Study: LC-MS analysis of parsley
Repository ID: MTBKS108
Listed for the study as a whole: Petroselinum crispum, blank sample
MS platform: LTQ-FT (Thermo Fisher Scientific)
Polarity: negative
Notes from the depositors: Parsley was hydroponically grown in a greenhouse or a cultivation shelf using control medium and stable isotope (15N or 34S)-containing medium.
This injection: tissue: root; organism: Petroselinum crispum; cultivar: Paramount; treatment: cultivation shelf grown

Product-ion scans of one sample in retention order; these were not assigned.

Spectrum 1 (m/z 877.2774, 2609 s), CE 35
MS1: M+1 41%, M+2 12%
- 669.2759 (100)
- 715.1921 (9)
- 847.0303 (5)

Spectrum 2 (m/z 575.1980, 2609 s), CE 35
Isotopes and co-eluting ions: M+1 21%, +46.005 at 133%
- 190.9631 (16)
- 192.0751 (15)
- 205.0061 (18)
- 223.1352 (12)
- 235.1240 (12)
- 248.1664 (7)
- 265.0615 (100)
- 266.1385 (73)
- 267.2382 (30)
- 410.2966 (6)
- 412.8126 (6)
- 478.3816 (6)
- 542.4604 (7)
- 557.4413 (5)

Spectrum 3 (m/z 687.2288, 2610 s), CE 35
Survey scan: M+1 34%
- 657.3116 (12)
- 669.2901 (100)

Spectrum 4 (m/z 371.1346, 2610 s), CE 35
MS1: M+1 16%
- 194.1001 (9)
- 209.0356 (100)

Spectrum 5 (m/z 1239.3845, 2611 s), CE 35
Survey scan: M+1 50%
- 826.4283 (15)
- 1071.5149 (47)
- 1110.4553 (21)
- 1149.3064 (100)

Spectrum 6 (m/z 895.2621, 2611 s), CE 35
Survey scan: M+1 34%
- 347.3050 (5)
- 400.1965 (5)
- 417.1978 (4)
- 418.1906 (11)
- 592.3096 (10)
- 593.3972 (6)
- 594.3754 (7)
- 599.1833 (8)
- 600.3607 (13)
- 731.2440 (30)
- 732.2652 (100)
- 733.2128 (33)
- 775.4129 (6)
- 851.3445 (5)

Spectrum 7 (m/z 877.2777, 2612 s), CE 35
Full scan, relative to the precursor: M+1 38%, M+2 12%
- 669.2945 (100)
- 715.3735 (6)

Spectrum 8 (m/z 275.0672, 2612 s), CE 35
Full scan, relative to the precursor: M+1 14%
- 203.0565 (100)
- 231.0923 (10)

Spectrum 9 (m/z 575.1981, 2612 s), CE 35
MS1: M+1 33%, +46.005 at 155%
- 190.9302 (7)
- 192.0599 (6)
- 205.0527 (17)
- 223.1629 (21)
- 234.2976 (6)
- 235.2123 (8)
- 265.0512 (100)
- 266.1148 (83)
- 267.0945 (21)
- 409.3395 (5)
- 410.1803 (8)
- 413.3013 (20)
- 515.3173 (6)
- 556.5501 (6)

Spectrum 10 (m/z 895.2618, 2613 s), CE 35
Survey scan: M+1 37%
- 399.2717 (5)
- 417.1658 (8)
- 592.5395 (7)
- 593.7487 (4)
- 600.4158 (6)
- 731.4183 (27)
- 732.2895 (100)
- 733.3476 (33)

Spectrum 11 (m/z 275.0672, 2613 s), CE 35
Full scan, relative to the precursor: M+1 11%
- 203.0723 (100)
- 231.1543 (10)

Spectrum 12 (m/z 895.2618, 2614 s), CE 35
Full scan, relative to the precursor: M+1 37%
- 418.6612 (12)
- 444.2912 (11)
- 515.4519 (17)
- 535.7459 (11)
- 592.2292 (11)
- 595.2886 (23)
- 699.6805 (15)
- 732.2100 (59)
- 733.3597 (100)
- 734.2224 (14)
- 749.2465 (10)
- 774.0515 (16)
- 866.5051 (19)
- 877.3749 (16)

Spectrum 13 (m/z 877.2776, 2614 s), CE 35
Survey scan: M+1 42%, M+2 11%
- 506.5265 (7)
- 521.3068 (12)
- 535.3502 (10)
- 566.4896 (12)
- 602.3755 (14)
- 669.2547 (100)
- 670.4528 (43)
- 697.2165 (8)
- 715.4587 (47)
- 716.4006 (29)
- 789.5487 (7)
- 834.4692 (8)
- 859.3979 (11)
- 860.2228 (11)

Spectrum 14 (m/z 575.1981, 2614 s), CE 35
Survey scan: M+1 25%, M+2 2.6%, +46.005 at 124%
- 190.0625 (22)
- 205.2052 (44)
- 265.0449 (100)
- 266.0961 (88)
- 267.1631 (40)
- 453.3431 (12)
- 459.4234 (27)
- 485.3849 (14)
- 487.3023 (20)
- 503.2944 (57)
- 513.1732 (21)
- 531.3920 (19)
- 556.2444 (10)
- 557.0154 (12)

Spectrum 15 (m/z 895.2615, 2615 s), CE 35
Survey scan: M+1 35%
- 413.3786 (5)
- 418.1518 (5)
- 592.6516 (7)
- 593.2831 (11)
- 594.3234 (5)
- 600.4354 (7)
- 731.3239 (18)
- 732.2828 (100)
- 733.3329 (36)

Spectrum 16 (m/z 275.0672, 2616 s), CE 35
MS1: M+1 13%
- 203.0583 (100)
- 231.1158 (10)

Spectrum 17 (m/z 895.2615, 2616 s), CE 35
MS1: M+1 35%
- 348.3701 (11)
- 415.6597 (13)
- 416.9761 (13)
- 418.3997 (11)
- 592.0258 (16)
- 593.2448 (11)
- 596.4758 (17)
- 620.1980 (23)
- 642.3455 (13)
- 732.1743 (40)
- 733.3183 (100)
- 734.2775 (73)
- 762.1510 (11)
- 775.6215 (15)

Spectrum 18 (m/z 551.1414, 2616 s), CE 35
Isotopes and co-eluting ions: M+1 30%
- 203.1637 (18)
- 275.3147 (21)
- 333.3196 (74)
- 371.1624 (71)
- 389.4747 (43)
- 418.3007 (33)
- 433.1441 (28)
- 447.1648 (100)
- 488.6807 (23)
- 491.3276 (75)
- 505.2939 (45)
- 509.3663 (45)
- 532.5945 (33)
- 533.5418 (57)

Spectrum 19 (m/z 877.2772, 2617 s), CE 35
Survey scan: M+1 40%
- 521.4770 (18)
- 535.4246 (19)
- 536.3688 (32)
- 572.4466 (20)
- 602.4396 (16)
- 669.2630 (33)
- 670.3672 (64)
- 712.5725 (15)
- 715.5690 (100)
- 716.4813 (33)
- 733.4067 (23)
- 834.6147 (23)
- 859.6429 (45)
- 860.4811 (14)

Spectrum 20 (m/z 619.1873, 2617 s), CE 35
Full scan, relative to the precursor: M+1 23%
- 271.0760 (29)
- 280.2451 (26)
- 284.0913 (43)
- 303.2397 (24)
- 443.2266 (23)
- 450.9149 (23)
- 499.2905 (38)
- 531.4103 (59)
- 572.4128 (42)
- 575.5021 (27)
- 577.3765 (32)
- 587.2347 (52)
- 601.4048 (42)
- 604.3696 (100)

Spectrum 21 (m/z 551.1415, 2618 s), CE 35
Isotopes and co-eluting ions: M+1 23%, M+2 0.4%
- 216.1084 (35)
- 327.1322 (54)
- 333.2829 (42)
- 340.0527 (25)
- 375.1368 (42)
- 389.2508 (74)
- 418.4622 (28)
- 429.3574 (53)
- 447.4641 (46)
- 477.1274 (25)
- 491.4702 (100)
- 505.4224 (53)
- 509.4650 (30)
- 533.4655 (94)

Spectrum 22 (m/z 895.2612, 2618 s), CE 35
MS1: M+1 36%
- 342.8978 (22)
- 585.6721 (24)
- 620.0862 (24)
- 687.6371 (31)
- 701.2447 (45)
- 712.4304 (27)
- 731.3432 (24)
- 732.3149 (25)
- 733.3005 (60)
- 734.2735 (100)
- 824.3630 (35)
- 852.3818 (27)
- 859.5778 (40)
- 877.6435 (21)

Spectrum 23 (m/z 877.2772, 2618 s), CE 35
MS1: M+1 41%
- 535.2614 (12)
- 545.5184 (10)
- 565.9150 (21)
- 587.3813 (18)
- 590.2787 (9)
- 602.3011 (12)
- 669.2234 (100)
- 670.4175 (60)
- 672.4981 (9)
- 686.0410 (11)
- 715.3063 (47)
- 716.3123 (96)
- 811.4187 (16)
- 859.4456 (32)

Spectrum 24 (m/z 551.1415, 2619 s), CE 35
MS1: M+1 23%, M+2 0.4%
- 185.9141 (39)
- 225.2063 (42)
- 275.1549 (57)
- 359.2730 (39)
- 376.1793 (41)
- 418.4934 (50)
- 443.2709 (48)
- 453.1110 (33)
- 474.4437 (25)
- 491.4556 (100)
- 523.9669 (24)
- 533.1536 (65)
- 535.0236 (31)
- 543.8401 (79)

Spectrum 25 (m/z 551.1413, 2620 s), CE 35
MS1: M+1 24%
- 175.0959 (11)
- 203.1551 (40)
- 275.0557 (100)
- 387.2770 (6)
- 429.4156 (6)
- 509.4010 (6)
- 533.0698 (12)

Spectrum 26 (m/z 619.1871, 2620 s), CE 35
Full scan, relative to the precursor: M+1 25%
- 205.9919 (9)
- 226.2384 (10)
- 253.0234 (11)
- 254.1482 (9)
- 319.2269 (8)
- 335.1776 (10)
- 370.2399 (10)
- 415.1741 (9)
- 427.9801 (14)
- 486.7446 (7)
- 531.0273 (16)
- 558.2928 (9)
- 587.3455 (7)
- 604.3203 (100)

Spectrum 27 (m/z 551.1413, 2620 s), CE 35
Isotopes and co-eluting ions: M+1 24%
- 314.3909 (47)
- 321.1621 (45)
- 327.3987 (37)
- 375.1203 (44)
- 379.4122 (68)
- 389.2994 (41)
- 420.2194 (81)
- 437.5160 (36)
- 460.2272 (34)
- 491.3406 (43)
- 492.2847 (49)
- 506.4509 (34)
- 507.3045 (73)
- 509.4708 (100)

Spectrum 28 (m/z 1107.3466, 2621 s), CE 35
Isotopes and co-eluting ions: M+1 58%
- 339.1776 (22)
- 385.0823 (27)
- 539.1794 (10)
- 643.3107 (15)
- 774.1445 (26)
- 839.2485 (13)
- 869.6711 (14)
- 908.3308 (100)
- 958.1653 (37)
- 986.2490 (54)
- 1028.7029 (30)
- 1040.1754 (46)
- 1088.2656 (21)
- 1089.7328 (29)

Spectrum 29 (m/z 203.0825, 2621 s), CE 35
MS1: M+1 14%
- 115.9793 (30)
- 142.0848 (14)
- 159.0887 (100)
- 186.0857 (11)

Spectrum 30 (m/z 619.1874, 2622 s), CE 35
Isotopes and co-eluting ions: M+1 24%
- 319.2812 (14)
- 321.1432 (21)
- 419.2731 (13)
- 443.3436 (54)
- 546.3766 (11)
- 554.8925 (10)
- 559.5917 (10)
- 573.0793 (30)
- 575.2420 (17)
- 582.7265 (13)
- 583.7552 (19)
- 589.4845 (12)
- 601.1313 (33)
- 604.3071 (100)

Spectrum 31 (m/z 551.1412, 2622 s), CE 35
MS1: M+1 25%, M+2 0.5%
- 311.2409 (15)
- 335.2010 (23)
- 347.0446 (42)
- 371.2258 (33)
- 379.2881 (77)
- 414.1059 (33)
- 420.4395 (18)
- 421.2924 (17)
- 447.4160 (25)
- 509.3765 (28)
- 533.4243 (66)
- 534.3373 (100)
- 535.3400 (14)
- 542.9749 (17)

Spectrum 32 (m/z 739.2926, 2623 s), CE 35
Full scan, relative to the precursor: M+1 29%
- 275.0351 (100)

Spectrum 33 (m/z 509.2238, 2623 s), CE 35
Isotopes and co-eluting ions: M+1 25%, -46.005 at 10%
- 463.2987 (100)

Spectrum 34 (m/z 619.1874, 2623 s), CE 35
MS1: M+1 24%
- 307.3816 (14)
- 443.2495 (31)
- 444.3979 (13)
- 462.4783 (23)
- 468.2798 (18)
- 532.6876 (14)
- 542.6172 (14)
- 557.3375 (21)
- 587.1562 (20)
- 590.1675 (19)
- 601.3398 (31)
- 602.0698 (15)
- 604.3532 (64)
- 605.4503 (100)

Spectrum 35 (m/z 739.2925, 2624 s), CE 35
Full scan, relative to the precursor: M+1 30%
- 275.0184 (100)

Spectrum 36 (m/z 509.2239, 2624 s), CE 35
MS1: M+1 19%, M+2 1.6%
- 463.2677 (100)

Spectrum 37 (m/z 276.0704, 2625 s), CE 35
- 203.1003 (25)
- 204.0343 (100)
- 232.0725 (12)

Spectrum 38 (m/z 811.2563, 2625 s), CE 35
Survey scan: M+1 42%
- 275.0427 (100)
- 276.2098 (8)
- 347.1268 (5)
- 534.1768 (6)
- 535.2302 (8)
- 767.1791 (64)
- 792.2155 (6)

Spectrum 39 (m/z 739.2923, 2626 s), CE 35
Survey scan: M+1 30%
- 275.0172 (100)

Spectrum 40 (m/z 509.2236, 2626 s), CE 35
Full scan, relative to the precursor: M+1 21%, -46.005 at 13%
- 463.2814 (100)

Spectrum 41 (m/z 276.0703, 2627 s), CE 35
- 203.1093 (33)
- 204.0595 (100)
- 232.1253 (12)

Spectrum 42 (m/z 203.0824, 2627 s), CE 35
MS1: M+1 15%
- 116.0064 (32)
- 142.1093 (16)
- 159.0648 (100)
- 186.0851 (12)

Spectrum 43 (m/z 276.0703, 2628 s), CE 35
- 203.1093 (25)
- 204.0781 (100)
- 232.0982 (11)

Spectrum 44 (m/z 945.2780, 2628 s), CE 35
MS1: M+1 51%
- 455.5369 (18)
- 506.3030 (27)
- 535.5644 (32)
- 536.1916 (34)
- 571.8714 (22)
- 666.6932 (27)
- 668.2312 (34)
- 669.3418 (100)
- 779.2653 (21)
- 856.5021 (20)
- 900.4355 (67)
- 901.6031 (36)
- 922.1659 (21)
- 926.8332 (18)

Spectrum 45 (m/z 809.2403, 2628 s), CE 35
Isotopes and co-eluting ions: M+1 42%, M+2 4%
- 275.0727 (100)
- 285.0891 (5)
- 343.1440 (6)
- 448.2836 (5)
- 533.0073 (26)
- 537.3403 (5)
- 612.3323 (8)
- 633.3034 (8)
- 635.6481 (7)
- 647.2272 (11)
- 661.7260 (5)
- 764.3301 (6)
- 765.3583 (28)

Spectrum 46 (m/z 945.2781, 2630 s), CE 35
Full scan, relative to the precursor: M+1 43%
- 339.2011 (8)
- 529.5060 (8)
- 573.3901 (11)
- 613.4538 (12)
- 668.1956 (12)
- 669.3661 (100)
- 747.1470 (9)
- 784.5110 (8)
- 857.3172 (9)
- 900.5819 (25)
- 901.6091 (13)
- 905.4335 (14)
- 911.1285 (9)
- 926.9548 (16)

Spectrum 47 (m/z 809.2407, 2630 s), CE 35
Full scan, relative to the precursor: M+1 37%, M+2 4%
- 275.0819 (100)
- 447.2799 (10)
- 449.1642 (5)
- 532.4257 (6)
- 533.3239 (39)
- 611.2371 (8)
- 633.2202 (9)
- 646.9650 (4)
- 765.2913 (28)
- 791.2868 (5)

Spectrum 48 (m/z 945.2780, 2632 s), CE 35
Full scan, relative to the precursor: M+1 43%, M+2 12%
- 306.0747 (14)
- 535.5079 (17)
- 583.3041 (10)
- 668.4435 (42)
- 669.2942 (100)
- 753.2687 (7)
- 815.6381 (21)
- 842.4857 (9)
- 857.3120 (25)
- 861.6334 (8)
- 870.7212 (13)
- 900.5349 (29)
- 901.4654 (13)
- 927.5179 (41)

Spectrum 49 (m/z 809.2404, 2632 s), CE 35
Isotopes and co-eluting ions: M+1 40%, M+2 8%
- 275.1031 (100)
- 447.2601 (10)
- 533.3031 (12)
- 563.2758 (5)
- 611.5405 (14)
- 633.2303 (4)
- 679.3478 (5)
- 721.4819 (4)
- 765.3439 (34)
- 790.0595 (4)

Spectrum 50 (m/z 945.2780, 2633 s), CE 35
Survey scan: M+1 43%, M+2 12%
- 481.8700 (14)
- 549.5635 (13)
- 565.6147 (9)
- 644.0291 (13)
- 651.1754 (12)
- 669.1998 (100)
- 726.4572 (10)
- 739.1413 (10)
- 784.2806 (35)
- 785.4490 (21)
- 865.6981 (11)
- 901.6525 (87)
- 915.9784 (19)
- 928.6539 (16)

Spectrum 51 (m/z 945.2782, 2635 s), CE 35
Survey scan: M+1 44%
- 564.4343 (20)
- 636.2731 (46)
- 669.1824 (43)
- 670.4866 (25)
- 687.0718 (27)
- 711.2899 (20)
- 753.8829 (17)
- 771.8478 (12)
- 784.0529 (27)
- 784.7217 (20)
- 825.1605 (14)
- 838.0566 (25)
- 901.4404 (100)
- 902.3788 (62)

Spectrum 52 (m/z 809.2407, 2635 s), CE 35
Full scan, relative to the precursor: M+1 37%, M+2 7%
- 275.0771 (100)
- 276.1321 (9)
- 501.2391 (8)
- 533.0942 (15)
- 534.3383 (7)
- 633.4290 (16)
- 688.9196 (7)
- 738.6358 (6)
- 740.3448 (11)
- 748.0850 (5)
- 764.1153 (13)
- 765.2739 (42)
- 766.4692 (10)
- 792.0394 (12)

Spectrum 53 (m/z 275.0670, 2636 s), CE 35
- 203.0457 (100)
- 231.0621 (11)

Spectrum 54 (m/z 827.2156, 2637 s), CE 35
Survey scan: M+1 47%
- 765.6138 (4)
- 782.8293 (29)
- 783.5511 (100)
- 809.4349 (9)

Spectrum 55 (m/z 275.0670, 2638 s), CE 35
- 203.0565 (100)
- 231.0842 (11)

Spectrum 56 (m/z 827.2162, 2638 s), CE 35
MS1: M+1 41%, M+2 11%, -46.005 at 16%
- 739.0896 (5)
- 765.9800 (5)
- 782.1924 (7)
- 783.5066 (100)
- 809.3847 (7)

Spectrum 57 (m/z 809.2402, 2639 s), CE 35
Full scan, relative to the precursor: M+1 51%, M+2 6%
- 274.8779 (83)
- 276.1883 (37)
- 533.3800 (65)
- 633.4053 (36)
- 647.3100 (33)
- 685.7735 (25)
- 748.2972 (38)
- 763.6791 (35)
- 764.5529 (21)
- 765.3817 (100)
- 766.4034 (74)
- 780.4548 (29)
- 791.5693 (35)
- 792.6569 (21)

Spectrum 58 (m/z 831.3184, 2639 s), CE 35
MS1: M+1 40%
- 409.2969 (5)
- 504.3367 (6)
- 605.1685 (15)
- 634.2593 (9)
- 669.3697 (5)
- 785.1916 (100)
- 786.4664 (10)
- 787.4130 (9)
- 812.1915 (16)
- 813.3403 (5)

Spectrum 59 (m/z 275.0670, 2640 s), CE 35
- 203.0714 (100)
- 231.0746 (10)

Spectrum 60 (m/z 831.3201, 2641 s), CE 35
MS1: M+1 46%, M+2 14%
- 409.1429 (9)
- 504.2869 (5)
- 605.0923 (28)
- 634.2431 (13)
- 759.3411 (5)
- 783.5437 (4)
- 785.0663 (100)
- 785.7986 (7)
- 786.7558 (20)
- 787.4724 (7)
- 812.4717 (6)
- 813.3150 (4)
